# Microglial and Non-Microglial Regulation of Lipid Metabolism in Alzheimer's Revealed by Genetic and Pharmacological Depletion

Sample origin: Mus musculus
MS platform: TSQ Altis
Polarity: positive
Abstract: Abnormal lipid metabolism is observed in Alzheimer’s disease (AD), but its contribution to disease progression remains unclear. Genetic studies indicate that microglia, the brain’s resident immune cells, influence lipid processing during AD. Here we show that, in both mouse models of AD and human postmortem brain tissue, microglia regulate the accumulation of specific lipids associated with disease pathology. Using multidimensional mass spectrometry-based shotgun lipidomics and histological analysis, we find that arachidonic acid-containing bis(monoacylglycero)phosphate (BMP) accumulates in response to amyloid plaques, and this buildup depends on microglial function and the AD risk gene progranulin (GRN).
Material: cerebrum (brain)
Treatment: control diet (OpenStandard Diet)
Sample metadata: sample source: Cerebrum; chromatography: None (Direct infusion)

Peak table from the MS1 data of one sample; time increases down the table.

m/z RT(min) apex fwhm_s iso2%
890.2 0.05 1.7e5 5 -
659.6 0.08 2.5e5 25 -
955.1 0.08 1.9e5 4 -
644.1 0.11 1.7e5 5 -
864.8 0.13 3.0e5 8 -
932.9 0.13 2.5e5 38 -
642.3 0.13 2.3e5 7 -
983.4 0.13 2.0e5 14 -
997.0 0.15 2.0e5 25 -
901.9 0.15 1.8e5 4 -
876.2 0.16 2.5e5 12 -
969.9 0.16 2.4e5 6 -
888.0 0.16 2.4e5 32 -
651.0 0.16 1.8e5 11 -
861.6 0.17 3.4e5 8 -
898.2 0.17 3.2e5 11 -
988.4 0.17 2.8e5 5 -
718.1 0.17 2.6e5 4 -
956.2 0.17 2.1e5 10 -
670.7 0.17 2.0e5 16 -
604.7 0.17 1.8e5 10 -
624.9 0.17 1.7e5 5 -
710.3 0.19 6.8e5 6 -
897.2 0.19 3.5e5 7 -
974.5 0.19 2.4e5 22 -
954.8 0.20 2.2e5 9 -
618.2 0.20 2.1e5 10 -
987.2 0.20 2.0e5 6 -
661.2 0.20 1.9e5 22 -
686.1 0.20 1.6e5 8 -
941.7 0.21 2.4e5 17 -
989.0 0.21 2.3e5 7 -
603.9 0.21 2.3e5 14 -
909.8 0.21 1.7e5 6 -
748.9 0.23 5.4e5 11 -
749.8 0.23 5.0e5 4 -
824.0 0.23 3.8e5 9 -
826.2 0.23 2.5e5 6 -
702.8 0.23 1.8e5 8 -
611.4 0.24 2.1e5 22 -
951.8 0.24 2.0e5 14 -
999.4 0.24 2.0e5 14 -
937.7 0.25 2.8e5 14 -
943.5 0.25 2.5e5 12 -
992.8 0.25 2.4e5 17 -
982.1 0.25 2.4e5 24 -
978.4 0.25 2.2e5 16 -
910.7 0.27 2.5e5 53 -
959.7 0.27 2.4e5 27 -
878.2 0.27 2.4e5 11 -
949.9 0.27 2.2e5 9 -
628.0 0.27 1.5e5 15 -
629.5 0.28 3.5e5 44 -
715.7 0.28 2.9e5 9 -
613.7 0.28 2.5e5 20 -
678.4 0.28 2.3e5 7 -
924.7 0.28 2.2e5 13 -
967.2 0.28 1.8e5 7 -
916.2 0.29 3.0e5 12 -
721.1 0.29 2.6e5 7 -
918.6 0.29 2.3e5 10 -
948.5 0.29 2.2e5 18 -
955.8 0.29 1.9e5 4 -
750.8 0.31 4.2e5 6 -
943.0 0.31 2.7e5 17 -
936.7 0.31 2.5e5 42 -
909.7 0.31 2.4e5 30 -
981.6 0.31 1.9e5 22 -
882.3 0.32 3.0e5 12 -
720.2 0.32 2.6e5 9 -
635.7 0.32 1.8e5 8 -
951.3 0.32 1.7e5 5 -
919.5 0.33 2.3e5 14 -
931.4 0.33 2.3e5 14 -
668.8 0.33 2.0e5 6 -
671.6 0.33 1.9e5 14 -
667.9 0.33 1.8e5 11 -
687.7 0.35 4.3e5 28 -
880.7 0.35 3.4e5 54 -
688.6 0.35 3.3e5 10 -
969.7 0.35 2.9e5 26 -
945.8 0.35 2.9e5 58 -
895.1 0.35 2.7e5 6 -
953.5 0.35 2.1e5 6 -
956.2 0.35 2.0e5 6 -
634.1 0.35 1.9e5 18 -
909.1 0.35 1.8e5 13 -
634.8 0.35 1.3e5 6 -
966.2 0.36 2.7e5 20 -
956.7 0.36 2.6e5 21 -
942.0 0.36 2.4e5 8 -
912.8 0.36 2.2e5 18 -
617.2 0.36 2.1e5 15 -
844.4 0.37 4.6e5 9 -
884.3 0.37 4.4e5 26 -
691.0 0.37 3.5e5 14 -
944.9 0.37 2.5e5 21 -
995.3 0.37 2.2e5 14 -
615.9 0.37 1.5e5 12 -
666.5 0.37 1.5e5 11 -
916.5 0.39 3.0e5 42 -
921.6 0.39 2.5e5 32 -
918.8 0.39 2.4e5 12 -
918.0 0.39 2.3e5 22 -
907.3 0.39 2.2e5 14 -
641.1 0.39 2.2e5 4 -
934.1 0.39 1.7e5 6 -
830.9 0.40 3.1e5 7 -
879.3 0.40 2.8e5 14 -
981.2 0.40 2.6e5 30 -
938.0 0.40 2.5e5 14 -
946.2 0.40 2.3e5 18 -
600.8 0.40 1.3e5 10 -
914.1 0.41 3.7e5 12 -
902.6 0.41 3.2e5 33 -
962.4 0.41 2.5e5 36 -
990.4 0.41 2.3e5 33 -
649.8 0.41 2.1e5 8 -
612.9 0.41 1.7e5 10 -
988.2 0.41 1.6e5 8 -
656.1 0.41 1.4e5 16 -
899.0 0.43 3.1e5 7 -
916.2 0.43 2.7e5 3 -
925.7 0.43 2.3e5 33 -
993.3 0.43 2.3e5 12 -
959.1 0.43 1.9e5 15 -
672.4 0.43 1.6e5 5 -
639.9 0.43 1.6e5 5 -
716.9 0.44 3.5e5 9 -
943.9 0.44 2.8e5 18 -
886.5 0.44 2.5e5 17 -
664.4 0.44 2.1e5 14 -
678.7 0.44 1.9e5 9 -
921.3 0.44 1.9e5 9 -
606.4 0.44 1.7e5 75 -
824.4 0.45 1.0e6 5 -
951.0 0.45 2.7e5 15 -
667.4 0.45 2.7e5 69 -
861.9 0.45 2.5e5 9 -
923.2 0.45 2.4e5 30 -
910.4 0.45 2.4e5 6 -
872.3 0.45 2.0e5 10 -
637.6 0.45 1.8e5 10 -
874.6 0.47 3.4e5 19 -
860.9 0.47 2.4e5 7 -
949.1 0.47 2.4e5 24 -
720.4 0.47 2.3e5 3 -
998.2 0.47 2.3e5 6 -
618.1 0.47 2.0e5 12 -
847.6 0.48 4.7e5 85 -
897.1 0.48 4.0e5 6 -
689.3 0.48 3.7e5 102 -
989.4 0.48 2.6e5 17 -
953.6 0.48 2.5e5 12 -
943.4 0.48 2.4e5 11 -
866.1 0.48 2.2e5 14 -
662.8 0.48 1.7e5 14 -
922.5 0.49 2.9e5 33 -
882.6 0.49 2.5e5 7 -
892.2 0.49 2.4e5 9 -
907.0 0.49 2.3e5 6 -
609.8 0.49 1.3e5 11 -
732.8 0.51 3.7e5 9 -
920.4 0.51 2.9e5 18 -
746.4 0.52 1.3e6 34 -
913.8 0.52 5.6e5 84 -
880.2 0.52 3.0e5 20 -
942.5 0.52 2.7e5 18 -
929.1 0.52 2.4e5 12 -
702.9 0.52 1.9e5 14 -
620.9 0.52 1.4e5 6 -
719.8 0.53 3.1e5 18 -
994.9 0.53 2.7e5 62 -
966.7 0.53 2.7e5 34 -
984.6 0.53 2.6e5 4 -
678.0 0.53 2.6e5 8 -
987.7 0.53 2.4e5 31 -
687.1 0.53 2.3e5 21 -
729.3 0.53 2.3e5 13 -
659.3 0.53 2.0e5 40 -
719.1 0.55 2.6e5 30 -
992.3 0.55 2.1e5 4 -
678.4 0.55 1.6e5 7 -
744.7 0.56 4.3e5 23 -
928.4 0.56 2.6e5 9 -
953.1 0.56 2.2e5 19 -
960.2 0.56 2.2e5 5 -
745.2 0.57 4.2e5 30 -
942.0 0.57 3.3e5 6 -
918.4 0.57 2.6e5 10 -
988.9 0.57 2.5e5 12 -
981.2 0.57 2.3e5 61 -
955.7 0.57 2.3e5 33 -
862.0 0.57 2.3e5 9 -
987.2 0.57 2.1e5 8 -
907.4 0.57 2.1e5 5 -
728.4 0.59 4.6e5 13 -
876.6 0.59 3.4e5 55 -
716.2 0.59 3.2e5 8 -
989.9 0.59 2.8e5 32 -
